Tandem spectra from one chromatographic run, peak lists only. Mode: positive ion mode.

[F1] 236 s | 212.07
# Peak m/z,I
170.915,0.05
184.002,0.11
188.925,0.05
188.994,0.30
195.049,0.05
198.000,0.71
203.062,0.36
207.005,1.00

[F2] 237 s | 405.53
# Peak m/z,I
304.068,0.06
316.069,0.02
324.093,0.02
333.095,0.06
344.100,1.00
345.103,0.05
348.058,0.03
361.127,0.04
387.106,0.21
388.089,0.04

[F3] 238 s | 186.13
# Peak m/z,I
75.027,0.25
77.006,0.08
79.022,0.25
93.037,0.27
95.016,0.12
107.053,0.11
121.068,0.04
127.094,0.14
145.104,0.38
163.115,1.00

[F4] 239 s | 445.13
# Peak m/z,I
121.089,0.06
136.076,0.08
149.071,1.00
149.084,0.22
162.079,0.23
279.136,0.06
282.123,0.84
296.139,0.12
297.147,0.67
328.111,0.08

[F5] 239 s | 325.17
# Peak m/z,I
84.082,0.04
84.942,0.02
122.097,0.75
165.066,0.47
174.058,0.05
231.002,0.06
243.002,0.11
259.992,0.15
268.069,0.34
276.995,1.00

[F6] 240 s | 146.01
# Peak m/z,I
79.022,0.04
86.005,0.04
87.045,0.18
107.000,0.58
116.005,1.00
118.968,0.03
121.967,0.03
124.991,0.04
125.011,0.05
127.872,0.02

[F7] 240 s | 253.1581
# Peak m/z,I
107.086,0.04
133.065,0.05
145.065,0.05
157.065,0.22
159.080,0.07
171.080,0.05
183.080,0.10
197.096,0.15
211.112,0.05
253.158,1.00

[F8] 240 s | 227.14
# Peak m/z,I
81.070,0.24
95.086,0.04
133.065,0.83
145.065,0.05
147.080,0.04
157.065,0.12
159.080,0.33
171.080,0.05
185.096,0.19
227.143,1.00

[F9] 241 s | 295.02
# Peak m/z,I
232.999,0.32
234.007,0.07
279.994,1.00
295.018,0.89

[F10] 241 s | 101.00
# Peak m/z,I
77.997,0.06
82.012,0.11
83.050,1.00
86.004,0.06
87.002,0.09
101.004,0.21

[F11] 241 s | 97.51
# Peak m/z,I
76.999,0.43
79.022,0.08
86.004,1.00
95.009,0.22

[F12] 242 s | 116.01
# Peak m/z,I
75.027,0.93
76.999,0.46
86.004,0.88
88.076,0.23
92.949,0.09
93.037,1.00
95.009,0.13
98.068,0.08
107.000,0.24
107.990,0.08

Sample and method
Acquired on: Q Exactive
Material: mixture of 137 standard compounds
Run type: standard
Method: Q Exactive
Dose: 10 uM
Dataset: 137 Standarts QE No Background
